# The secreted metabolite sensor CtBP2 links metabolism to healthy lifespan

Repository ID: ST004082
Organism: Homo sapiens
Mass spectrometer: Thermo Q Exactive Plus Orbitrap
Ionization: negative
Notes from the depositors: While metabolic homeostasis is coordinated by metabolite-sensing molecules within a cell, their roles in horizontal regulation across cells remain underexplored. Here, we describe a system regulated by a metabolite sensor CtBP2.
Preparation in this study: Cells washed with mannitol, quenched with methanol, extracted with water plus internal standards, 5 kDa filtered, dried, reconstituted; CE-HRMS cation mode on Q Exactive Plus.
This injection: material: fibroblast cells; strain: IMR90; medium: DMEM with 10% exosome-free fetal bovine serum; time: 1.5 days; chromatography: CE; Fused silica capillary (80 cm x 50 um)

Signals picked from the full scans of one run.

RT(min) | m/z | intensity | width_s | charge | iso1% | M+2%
8.63 | 226.012 | 3.4e5 | 4 | 1 | 6 | 1
8.63 | 152.002 | 8.3e4 | 3 | 1 | 3 | 5
8.63 | 257.078 | 4.3e4 | 3 | 1 | 10 | -
8.63 | 119.035 | 1.6e4 | 4 | - | - | -
8.63 | 88.040 | 1.5e4 | 4 | - | - | -
8.63 | 249.979 | 1.5e4 | 4 | - | - | -
8.63 | 323.989 | 1.1e4 | 4 | - | - | -
8.63 | 247.994 | 1.0e4 | 4 | - | - | -
8.63 | 749.057 | 1.0e4 | 3 | 1 | 21 | -
8.63 | 347.956 | 9.0e3 | 3 | - | - | -
8.63 | 129.032 | 5.9e3 | 4 | - | - | -
8.63 | 641.886 | 5.7e3 | 4 | - | - | -
8.63 | 355.054 | 5.6e3 | 3 | - | - | -
8.64 | 224.023 | 5.7e3 | 4 | - | - | -
8.66 | 424.049 | 7.1e3 | 4 | - | - | -
8.66 | 280.983 | 5.4e3 | 52 | - | - | -
8.67 | 96.960 | 4.9e4 | 2 | - | - | -
8.67 | 75.561 | 1.6e4 | 3 | - | - | -
8.68 | 76.970 | 1.4e4 | 5 | - | - | -
8.68 | 129.056 | 1.0e5 | 2 | - | - | -
8.68 | 260.089 | 1.2e4 | 4 | - | - | -
8.68 | 116.035 | 6.5e3 | 3 | - | - | -
8.69 | 300.049 | 8.8e4 | 3 | 1 | 11 | 2
8.69 | 398.026 | 2.3e4 | 4 | 1 | 9 | -
8.69 | 496.002 | 1.1e4 | 3 | - | - | -
8.69 | 292.104 | 7.7e3 | 3 | - | - | -
8.69 | 593.979 | 5.2e3 | 4 | - | - | -
8.70 | 132.012 | 9.5e4 | 3 | 1 | 6 | 5
8.70 | 322.044 | 3.6e4 | 3 | 1 | 10 | 2
8.70 | 103.040 | 3.6e4 | 4 | 1 | 4 | -
8.70 | 229.989 | 3.4e4 | 3 | - | - | -
8.70 | 420.021 | 1.3e4 | 3 | - | - | -
8.70 | 379.086 | 1.2e4 | 4 | 2 | 29 | -
8.71 | 129.056 | 2.0e5 | 4 | 1 | 6 | 1
8.71 | 351.104 | 6.3e3 | 4 | - | - | -
8.73 | 580.959 | 6.1e3 | 4 | - | - | -
8.74 | 189.052 | 1.2e5 | 4 | 1 | 6 | 2
8.74 | 287.028 | 1.5e4 | 3 | - | - | -
8.74 | 385.005 | 9.2e3 | 4 | - | - | -
8.74 | 227.032 | 7.7e3 | 5 | - | - | -
8.74 | 678.936 | 7.0e3 | 3 | - | - | -
8.76 | 119.035 | 5.4e3 | 4 | - | - | -
8.77 | 170.997 | 4.1e4 | 3 | - | - | -
8.77 | 75.562 | 1.7e4 | 9 | - | - | -
8.77 | 268.974 | 5.2e3 | 3 | - | - | -
8.78 | 94.981 | 4.7e4 | 8 | - | - | -
8.78 | 174.947 | 3.9e4 | 5 | - | - | -
8.78 | 98.974 | 8.5e3 | 10 | - | - | -
8.79 | 96.960 | 5.0e4 | 2 | - | - | -
8.79 | 247.093 | 8.2e3 | 4 | - | - | -
8.81 | 289.033 | 5.0e4 | 4 | 1 | 10 | -
8.81 | 387.010 | 1.5e4 | 4 | - | - | -
8.81 | 484.986 | 1.1e4 | 4 | 1 | 13 | -
8.81 | 76.970 | 1.8e4 | 14 | - | - | -
8.81 | 279.098 | 1.1e4 | 4 | 1 | 19 | -
8.82 | 108.996 | 3.9e4 | 13 | - | - | -
8.82 | 273.038 | 1.1e4 | 4 | - | - | -
8.83 | 115.040 | 9.9e3 | 4 | - | - | -
8.83 | 301.121 | 5.5e3 | 4 | 1 | 18 | -
8.86 | 421.005 | 1.6e5 | 3 | 1 | 10 | 2
8.86 | 518.982 | 4.4e4 | 4 | 1 | 10 | 3
8.86 | 280.023 | 3.1e4 | 4 | 1 | 7 | -
8.86 | 616.959 | 2.4e4 | 4 | 1 | 14 | 6
8.86 | 714.935 | 1.1e4 | 4 | - | - | -
8.88 | 170.997 | 8.8e3 | 3 | - | - | -
8.89 | 274.104 | 1.3e4 | 4 | 1 | 17 | -
8.90 | 322.044 | 7.5e3 | 4 | - | - | -
8.91 | 171.012 | 1.9e4 | 4 | 1 | 9 | -
8.92 | 377.033 | 3.3e4 | 4 | 2 | 24 | -
8.92 | 755.075 | 1.2e4 | 4 | 1 | 19 | -
8.93 | 174.947 | 4.0e4 | 12 | - | - | -
8.93 | 108.996 | 3.9e4 | 5 | - | - | -
8.93 | 103.040 | 5.2e3 | 4 | - | - | -
8.94 | 259.022 | 2.0e5 | 4 | 1 | 7 | 2
8.94 | 356.999 | 5.5e4 | 4 | 1 | 8 | 4
8.94 | 454.976 | 2.9e4 | 4 | 1 | 7 | 5
8.94 | 552.953 | 1.7e4 | 4 | 1 | 9 | 10
8.94 | 650.929 | 8.3e3 | 4 | - | - | -
8.94 | 261.038 | 2.3e4 | 4 | 1 | 9 | -
8.94 | 75.562 | 1.8e4 | 8 | - | - | -
8.94 | 359.014 | 5.1e3 | 4 | - | - | -
8.96 | 154.947 | 5.1e3 | 42 | - | - | -
8.97 | 233.078 | 6.5e4 | 4 | 1 | 10 | -
8.97 | 331.055 | 1.2e4 | 4 | 1 | 16 | -
8.97 | 121.029 | 1.2e4 | 4 | - | - | -
8.97 | 429.031 | 5.0e3 | 4 | - | - | -
8.98 | 76.970 | 1.7e4 | 6 | - | - | -
8.99 | 176.936 | 3.6e4 | 14 | - | - | -
8.99 | 194.938 | 1.2e4 | 5 | - | - | -
8.99 | 365.520 | 7.3e3 | 4 | - | - | -
9.00 | 108.996 | 3.6e4 | 3 | - | - | -
9.00 | 98.974 | 7.0e3 | 13 | - | - | -
9.00 | 307.033 | 6.0e3 | 4 | - | - | -
9.00 | 87.045 | 8.0e3 | 5 | - | - | -
9.01 | 94.981 | 4.7e4 | 7 | - | - | -
9.02 | 194.937 | 1.8e4 | 43 | - | - | -
9.03 | 187.007 | 1.6e4 | 3 | - | - | -
9.03 | 292.914 | 9.4e3 | 32 | - | - | -
9.03 | 808.029 | 5.1e3 | 3 | 1 | 23 | -
9.04 | 108.996 | 3.7e4 | 9 | - | - | -
9.04 | 176.936 | 2.9e4 | 4 | - | - | -
9.07 | 684.830 | 6.2e3 | 48 | - | - | -
9.09 | 314.905 | 6.6e3 | 39 | - | - | -
9.10 | 432.856 | 1.0e4 | 56 | - | - | -
9.11 | 75.562 | 1.9e4 | 19 | - | - | -
9.11 | 510.859 | 7.0e3 | 50 | - | - | -
9.13 | 445.556 | 6.2e3 | 5 | 2 | 30 | -
9.13 | 94.981 | 4.5e4 | 7 | - | - | -
9.13 | 76.970 | 1.7e4 | 3 | - | - | -
9.13 | 412.882 | 8.5e3 | 68 | - | - | -
9.13 | 352.890 | 5.7e3 | 66 | - | - | -
9.15 | 301.044 | 4.8e3 | 4 | - | - | -
9.16 | 203.067 | 1.7e4 | 4 | 1 | 7 | -
9.19 | 338.066 | 6.8e4 | 4 | 1 | 11 | 5
9.19 | 174.947 | 4.3e4 | 14 | - | - | -
9.19 | 356.999 | 2.3e4 | 5 | 1 | 7 | 4
9.19 | 454.976 | 1.4e4 | 5 | 1 | 8 | -
9.19 | 168.529 | 9.9e3 | 4 | - | - | -
9.19 | 552.952 | 9.2e3 | 5 | - | - | -
9.19 | 436.043 | 9.0e3 | 4 | 1 | 12 | -
9.19 | 534.020 | 5.0e3 | 4 | - | - | -
9.19 | 259.022 | 8.7e4 | 5 | 1 | 8 | 3
9.19 | 426.012 | 3.8e4 | 4 | 1 | 10 | -
9.19 | 631.996 | 4.7e3 | 5 | - | - | -
9.23 | 247.093 | 1.3e4 | 4 | 1 | 12 | -
9.26 | 115.040 | 2.3e4 | 5 | 1 | 8 | -
9.26 | 228.127 | 5.3e3 | 4 | 1 | 20 | -
9.26 | 512.822 | 2.4e4 | 67 | - | - | -
9.26 | 307.112 | 2.2e4 | 4 | 1 | 16 | 6
9.26 | 351.102 | 6.4e3 | 4 | - | - | -
9.26 | 449.078 | 5.3e3 | 4 | - | - | -
9.27 | 233.078 | 6.4e3 | 4 | - | - | -
9.27 | 229.134 | 5.1e3 | 4 | - | - | -
9.27 | 424.551 | 4.8e3 | 5 | - | - | -
9.29 | 94.981 | 4.6e4 | 10 | - | - | -
9.29 | 76.970 | 1.8e4 | 6 | - | - | -
9.29 | 302.081 | 7.8e3 | 3 | - | - | -
9.30 | 98.974 | 7.6e3 | 32 | - | - | -
9.32 | 334.879 | 1.9e4 | 66 | - | - | -
9.32 | 586.854 | 1.9e4 | 80 | - | - | -
9.33 | 259.022 | 5.7e4 | 4 | 1 | 8 | -
9.34 | 356.999 | 9.7e3 | 4 | - | - | -
9.34 | 454.976 | 9.1e3 | 4 | - | - | -
9.36 | 76.970 | 1.7e4 | 3 | - | - | -
9.37 | 94.981 | 4.7e4 | 7 | - | - | -
9.37 | 302.099 | 1.1e4 | 4 | - | - | -
9.39 | 261.038 | 5.9e3 | 4 | - | - | -
9.39 | 76.970 | 1.7e4 | 3 | - | - | -
9.41 | 105.019 | 1.0e4 | 4 | - | - | -
9.41 | 414.845 | 7.4e3 | 67 | - | - | -
9.43 | 584.072 | 1.4e4 | 6 | 2 | 48 | -
9.43 | 216.928 | 9.8e3 | 70 | - | - | -
9.43 | 196.951 | 5.5e3 | 62 | - | - | -
9.44 | 535.084 | 4.7e4 | 5 | 2 | 44 | -
9.44 | 108.996 | 4.2e4 | 18 | - | - | -
9.44 | 356.387 | 1.8e4 | 5 | 3 | 34 | -
9.44 | 633.061 | 6.5e3 | 5 | 2 | 54 | -
9.45 | 488.877 | 3.3e4 | 70 | - | - | -
9.45 | 267.038 | 1.3e4 | 4 | - | - | -
9.47 | 390.900 | 6.8e4 | 68 | - | - | -
9.47 | 231.027 | 8.0e3 | 4 | - | - | -
9.47 | 233.078 | 7.5e3 | 4 | - | - | -
9.47 | 80.963 | 5.1e3 | 13 | - | - | -
9.48 | 155.002 | 1.4e4 | 38 | - | - | -
9.49 | 176.936 | 3.7e4 | 4 | - | - | -
9.49 | 610.799 | 3.0e4 | 64 | - | - | -
9.49 | 152.002 | 4.8e3 | 3 | - | - | -
9.50 | 76.970 | 1.8e4 | 7 | - | - | -
9.51 | 354.061 | 8.3e3 | 4 | - | - | -
9.52 | 75.562 | 1.9e4 | 18 | - | - | -
9.52 | 194.988 | 6.1e3 | 142 | - | - | -
9.53 | 108.996 | 3.9e4 | 4 | - | - | -
9.53 | 176.936 | 3.5e4 | 2 | - | - | -
9.53 | 236.903 | 1.3e4 | 68 | - | - | -
9.54 | 259.022 | 3.1e4 | 5 | 1 | 6 | -
9.54 | 356.999 | 7.2e3 | 6 | - | - | -
9.54 | 166.066 | 4.8e3 | 72 | - | - | -
9.55 | 443.020 | 2.2e4 | 5 | 1 | 21 | -
9.56 | 362.050 | 2.5e4 | 5 | 1 | 13 | -
9.56 | 735.947 | 1.1e4 | 5 | 1 | 19 | -
9.57 | 417.016 | 7.9e3 | 5 | 2 | 30 | -
9.57 | 221.006 | 5.2e3 | 4 | - | - | -
9.58 | 442.017 | 2.0e5 | 5 | - | - | -
9.58 | 539.993 | 4.8e4 | 5 | 1 | 12 | 5
9.58 | 220.505 | 4.0e4 | 5 | - | - | -
9.58 | 637.970 | 2.2e4 | 5 | 1 | 15 | 7
9.58 | 76.970 | 1.7e4 | 4 | - | - | -
9.58 | 833.924 | 6.1e3 | 5 | - | - | -
9.58 | 382.550 | 7.6e4 | 5 | 1 | 5 | -
9.58 | 766.108 | 2.0e4 | 4 | 1 | 25 | -
9.58 | 158.925 | 1.1e4 | 40 | - | - | -
9.58 | 315.023 | 5.0e3 | 5 | 2 | 26 | -
9.59 | 254.698 | 2.4e4 | 5 | - | - | -
9.59 | 610.113 | 2.2e4 | 4 | 1 | 21 | 10
9.59 | 383.052 | 1.5e4 | 5 | 2 | 26 | -
9.59 | 255.032 | 5.4e3 | 5 | - | - | -
9.60 | 304.553 | 1.5e4 | 6 | 2 | 24 | -
9.61 | 202.699 | 7.5e3 | 4 | - | - | -
9.62 | 174.947 | 4.4e4 | 3 | - | - | -
9.62 | 176.936 | 3.7e4 | 6 | - | - | -
9.62 | 304.061 | 1.5e4 | 5 | 1 | 10 | -
9.62 | 98.974 | 7.5e3 | 8 | - | - | -
9.63 | 261.038 | 9.3e3 | 4 | - | - | -
9.64 | 275.088 | 2.1e4 | 4 | - | - | -
9.64 | 76.970 | 2.0e4 | 8 | - | - | -
9.65 | 176.936 | 3.7e4 | 4 | - | - | -
9.65 | 331.055 | 9.2e3 | 4 | - | - | -
9.66 | 233.078 | 5.2e4 | 6 | 1 | 8 | -
9.70 | 89.024 | 1.8e5 | 2 | - | - | -
9.70 | 94.981 | 4.6e4 | 5 | - | - | -
9.70 | 75.562 | 1.8e4 | 16 | - | - | -
9.71 | 555.994 | 5.3e3 | 7 | - | - | -
9.73 | 356.999 | 6.0e3 | 7 | - | - | -
9.73 | 454.976 | 5.0e3 | 5 | - | - | -
9.74 | 259.022 | 3.3e4 | 7 | 1 | 9 | -
9.74 | 287.028 | 7.8e3 | 6 | - | - | -
9.75 | 189.051 | 1.2e4 | 6 | - | - | -
9.76 | 171.041 | 9.3e3 | 5 | - | - | -
9.77 | 90.028 | 1.7e5 | 3 | 1 | 2 | -
9.77 | 102.020 | 4.7e3 | 4 | - | - | -
9.77 | 208.983 | 1.3e4 | 5 | - | - | -
9.78 | 187.001 | 1.1e5 | 5 | 1 | 3 | 2
9.78 | 212.507 | 3.5e4 | 3 | - | - | -
9.79 | 741.934 | 8.5e3 | 3 | - | - | -
9.79 | 201.038 | 5.6e3 | 5 | - | - | -
9.80 | 90.028 | 1.9e5 | 3 | - | - | -
9.80 | 187.042 | 1.8e5 | 4 | 1 | 7 | 1
9.80 | 710.045 | 7.5e4 | 5 | 1 | 17 | -
9.80 | 186.045 | 4.6e4 | 4 | 1 | 11 | 29
9.80 | 87.009 | 1.9e4 | 4 | - | - | -
9.80 | 817.929 | 1.5e4 | 5 | 1 | 14 | -
9.80 | 179.056 | 9.7e3 | 3 | - | - | -
9.80 | 221.012 | 5.5e3 | 3 | - | - | -
9.80 | 172.991 | 4.9e3 | 5 | - | - | -
9.81 | 346.055 | 2.5e5 | 3 | 1 | 11 | -
9.81 | 212.507 | 9.3e4 | 2 | 2 | 13 | -
9.81 | 290.967 | 5.6e4 | 3 | 1 | 7 | -
9.81 | 853.052 | 4.6e4 | 3 | 1 | 29 | -
9.81 | 134.047 | 4.3e4 | 3 | - | - | -
9.81 | 427.019 | 2.2e4 | 3 | - | - | -
9.81 | 951.030 | 1.9e4 | 3 | 1 | 30 | -
9.81 | 808.063 | 1.0e4 | 4 | 1 | 21 | -
9.81 | 1049.005 | 8.8e3 | 3 | - | - | -
9.81 | 71.014 | 8.8e3 | 5 | - | - | -
9.81 | 643.958 | 7.9e3 | 3 | - | - | -
9.81 | 545.980 | 6.7e3 | 4 | - | - | -
9.81 | 115.021 | 5.5e3 | 5 | - | - | -
9.81 | 347.053 | 4.9e3 | 3 | - | - | -
9.82 | 621.975 | 1.3e5 | 4 | 1 | 13 | 5
9.82 | 719.952 | 6.0e4 | 4 | 1 | 12 | 7
9.82 | 85.029 | 1.7e4 | 3 | - | - | -
9.82 | 448.004 | 6.6e3 | 3 | - | - | -
9.83 | 76.970 | 1.2e4 | 5 | - | - | -
9.83 | 203.067 | 6.1e3 | 3 | - | - | -
9.85 | 108.996 | 3.5e4 | 4 | - | - | -
9.85 | 334.879 | 1.8e4 | 7 | 1 | 6 | -
9.85 | 194.937 | 9.9e3 | 7 | - | - | -
9.85 | 122.976 | 6.8e3 | 4 | - | - | -
9.86 | 94.981 | 4.7e4 | 6 | - | - | -
9.86 | 380.543 | 2.4e4 | 5 | - | - | -
9.87 | 213.012 | 7.1e3 | 5 | 2 | 28 | -
9.88 | 76.970 | 2.3e4 | 4 | - | - | -
9.88 | 762.095 | 5.7e3 | 5 | 1 | 24 | -
9.89 | 73.029 | 1.8e4 | 29 | - | - | -
9.89 | 326.988 | 9.1e3 | 5 | - | - | -
9.89 | 424.965 | 8.5e3 | 5 | - | - | -
9.90 | 176.936 | 3.5e4 | 5 | - | - | -
9.90 | 229.012 | 2.4e4 | 6 | - | - | -
9.91 | 108.996 | 3.4e4 | 2 | - | - | -
9.91 | 357.070 | 5.1e3 | 5 | - | - | -
9.94 | 176.936 | 3.6e4 | 6 | - | - | -
9.94 | 213.012 | 5.9e3 | 5 | - | - | -
9.94 | 201.495 | 5.0e3 | 5 | 2 | 28 | -
9.96 | 289.010 | 2.9e5 | 4 | 2 | 18 | -
9.96 | 402.994 | 1.3e5 | 4 | 1 | 10 | 2
9.96 | 677.003 | 4.3e4 | 5 | 1 | 16 | 7
9.96 | 323.028 | 3.9e4 | 5 | 1 | 10 | -
9.96 | 359.989 | 2.9e4 | 5 | 1 | 8 | -
9.96 | 774.981 | 2.7e4 | 5 | 1 | 18 | 8
9.96 | 175.025 | 1.6e4 | 4 | 1 | 7 | -
9.96 | 113.024 | 1.3e4 | 4 | - | - | -
9.96 | 872.958 | 8.0e3 | 5 | 1 | 15 | -
9.96 | 970.935 | 6.4e3 | 5 | 1 | 24 | -
9.96 | 601.008 | 6.0e3 | 4 | - | - | -
9.96 | 698.985 | 4.7e3 | 4 | - | - | -
9.96 | 200.994 | 4.0e4 | 4 | 1 | 3 | -
9.96 | 192.337 | 1.5e4 | 4 | 3 | 20 | -
9.97 | 267.507 | 6.6e3 | 5 | - | - | -
10.00 | 80.963 | 4.8e3 | 5 | - | - | -
10.01 | 219.062 | 1.9e4 | 3 | - | - | -
10.02 | 194.946 | 2.6e5 | 144 | 1 | 0 | -
10.02 | 94.981 | 5.0e4 | 7 | - | - | -
10.02 | 108.996 | 4.2e4 | 14 | - | - | -
10.02 | 176.936 | 3.7e4 | 8 | - | - | -
10.02 | 412.882 | 8.4e3 | 21 | - | - | -
10.02 | 254.913 | 6.7e3 | 15 | - | - | -
10.02 | 253.050 | 6.5e3 | 4 | - | - | -
10.02 | 608.835 | 5.8e3 | 13 | - | - | -
10.02 | 409.145 | 5.1e3 | 15 | 1 | 22 | -
10.02 | 510.858 | 7.3e3 | 13 | - | - | -
10.03 | 158.925 | 9.6e3 | 16 | - | - | -
10.04 | 512.822 | 2.2e4 | 15 | - | - | -
10.04 | 76.970 | 1.8e4 | 3 | - | - | -
10.05 | 230.103 | 2.0e4 | 4 | 1 | 11 | -
10.05 | 414.845 | 7.8e3 | 14 | - | - | -
10.06 | 432.856 | 1.1e4 | 13 | - | - | -
10.06 | 328.080 | 5.0e3 | 4 | - | - | -
10.07 | 586.854 | 1.9e4 | 21 | - | - | -
10.07 | 98.974 | 8.5e3 | 25 | - | - | -
10.07 | 352.890 | 5.6e3 | 15 | - | - | -
10.08 | 154.947 | 5.1e3 | 18 | - | - | -
10.09 | 488.877 | 3.3e4 | 22 | - | - | -
10.09 | 390.900 | 7.3e4 | 23 | - | - | -
10.09 | 610.799 | 3.1e4 | 13 | - | - | -
10.09 | 684.830 | 5.7e3 | 11 | - | - | -
10.09 | 342.516 | 5.6e3 | 6 | - | - | -
10.10 | 292.923 | 1.4e5 | 26 | 1 | 1 | -
10.10 | 174.947 | 4.2e4 | 43 | - | - | -
10.10 | 94.981 | 4.0e4 | 4 | - | - | -
10.10 | 178.972 | 4.7e3 | 23 | - | - | -
10.11 | 236.902 | 1.2e4 | 16 | - | - | -
10.11 | 201.017 | 5.1e3 | 4 | - | - | -
10.13 | 158.925 | 1.1e4 | 6 | - | - | -
10.14 | 359.049 | 6.8e3 | 5 | - | - | -
10.15 | 261.072 | 3.1e4 | 5 | 1 | 12 | -
10.15 | 76.970 | 1.7e4 | 5 | - | - | -
10.15 | 371.538 | 1.7e5 | 5 | 1 | 6 | -
10.15 | 744.083 | 5.5e4 | 5 | 1 | 24 | 5
10.15 | 372.040 | 3.5e4 | 5 | 2 | 31 | -
10.15 | 940.037 | 4.7e3 | 5 | 1 | 28 | -
10.16 | 842.062 | 1.5e4 | 5 | 1 | 20 | -
10.17 | 420.526 | 5.2e3 | 4 | - | - | -
10.19 | 108.996 | 3.8e4 | 8 | - | - | -
10.20 | 158.925 | 9.2e3 | 5 | - | - | -
10.22 | 913.891 | 1.1e4 | 5 | - | - | -
10.23 | 246.017 | 5.2e3 | 21 | - | - | -
10.24 | 717.936 | 1.1e5 | 8 | 1 | 12 | 5
10.24 | 815.914 | 2.8e4 | 8 | 1 | 13 | -
10.24 | 766.926 | 1.7e4 | 6 | 1 | 20 | -
10.24 | 930.444 | 1.3e4 | 4 | - | - | -
10.24 | 881.957 | 6.7e3 | 4 | - | - | -
10.24 | 979.433 | 6.6e3 | 5 | 1 | 40 | -
10.24 | 271.473 | 5.8e3 | 6 | - | - | -
10.24 | 1028.421 | 5.6e3 | 6 | - | - | -
10.24 | 767.427 | 5.3e3 | 6 | 2 | 67 | -
10.25 | 832.466 | 1.7e4 | 4 | - | - | -
10.25 | 881.456 | 1.7e4 | 4 | 1 | 15 | -
10.25 | 783.479 | 1.6e4 | 4 | 1 | 17 | -
10.25 | 669.449 | 1.2e4 | 5 | - | - | -
10.25 | 543.965 | 1.2e4 | 6 | 1 | 16 | -
10.25 | 301.483 | 9.5e3 | 7 | - | - | -
10.25 | 864.903 | 8.9e3 | 6 | 1 | 26 | -
10.25 | 571.472 | 4.9e3 | 6 | 2 | 55 | -
10.26 | 220.505 | 3.6e4 | 5 | - | - | -
10.26 | 668.948 | 3.4e4 | 6 | 1 | 14 | -
10.26 | 570.971 | 2.7e4 | 5 | - | - | -
10.26 | 620.461 | 1.6e4 | 4 | 1 | 11 | -
10.26 | 443.014 | 9.2e3 | 6 | - | - | -
10.26 | 832.968 | 6.5e3 | 3 | 2 | 54 | -
10.26 | 783.980 | 6.0e3 | 4 | - | - | -
10.27 | 260.488 | 2.3e5 | 5 | 1 | 3 | -
10.27 | 260.989 | 2.7e4 | 6 | 2 | 23 | -
10.27 | 362.050 | 2.1e4 | 6 | - | - | -
10.27 | 718.437 | 8.0e3 | 6 | - | - | -
10.28 | 641.942 | 1.0e4 | 8 | 1 | 14 | -
10.28 | 330.059 | 5.6e3 | 4 | - | - | -
10.28 | 522.485 | 5.1e3 | 4 | - | - | -
10.28 | 463.986 | 4.9e3 | 6 | - | - | -
10.28 | 499.987 | 1.8e4 | 5 | 1 | 9 | -
10.28 | 322.044 | 1.3e4 | 4 | - | - | -
10.28 | 320.461 | 6.9e3 | 8 | - | - | -
10.29 | 402.010 | 9.0e4 | 4 | 1 | 10 | 3
10.29 | 200.502 | 1.2e4 | 4 | - | - | -
10.29 | 158.925 | 9.3e3 | 6 | - | - | -
10.29 | 96.970 | 5.6e3 | 13 | - | - | -
10.30 | 176.936 | 3.5e4 | 5 | - | - | -
10.30 | 597.964 | 9.4e3 | 4 | - | - | -
10.31 | 305.045 | 7.3e3 | 16 | - | - | -
10.31 | 388.064 | 6.4e3 | 5 | - | - | -
10.31 | 294.982 | 5.0e3 | 15 | - | - | -
10.32 | 108.996 | 3.5e4 | 5 | - | - | -
10.32 | 76.970 | 1.7e4 | 6 | - | - | -
10.34 | 176.936 | 3.5e4 | 11 | - | - | -
10.34 | 94.981 | 4.3e4 | 3 | - | - | -
10.34 | 512.822 | 2.3e4 | 6 | - | - | -
10.34 | 141.017 | 1.3e4 | 25 | - | - | -
10.34 | 158.925 | 9.8e3 | 2 | - | - | -
10.34 | 555.994 | 5.9e3 | 9 | - | - | -
10.35 | 488.877 | 3.2e4 | 7 | - | - | -
10.35 | 610.799 | 3.0e4 | 6 | 1 | 6 | -
10.35 | 586.854 | 2.0e4 | 6 | - | - | -
10.35 | 257.078 | 1.2e4 | 5 | 1 | 16 | -
10.35 | 216.928 | 9.2e3 | 6 | - | - | -
10.35 | 314.905 | 7.0e3 | 7 | - | - | -
10.35 | 352.890 | 5.6e3 | 7 | - | - | -
10.36 | 334.879 | 1.6e4 | 7 | - | - | -
10.36 | 414.845 | 7.1e3 | 7 | - | - | -
10.36 | 194.988 | 6.4e3 | 18 | - | - | -
10.37 | 75.561 | 1.9e4 | 15 | - | - | -
10.37 | 98.974 | 7.9e3 | 20 | - | - | -
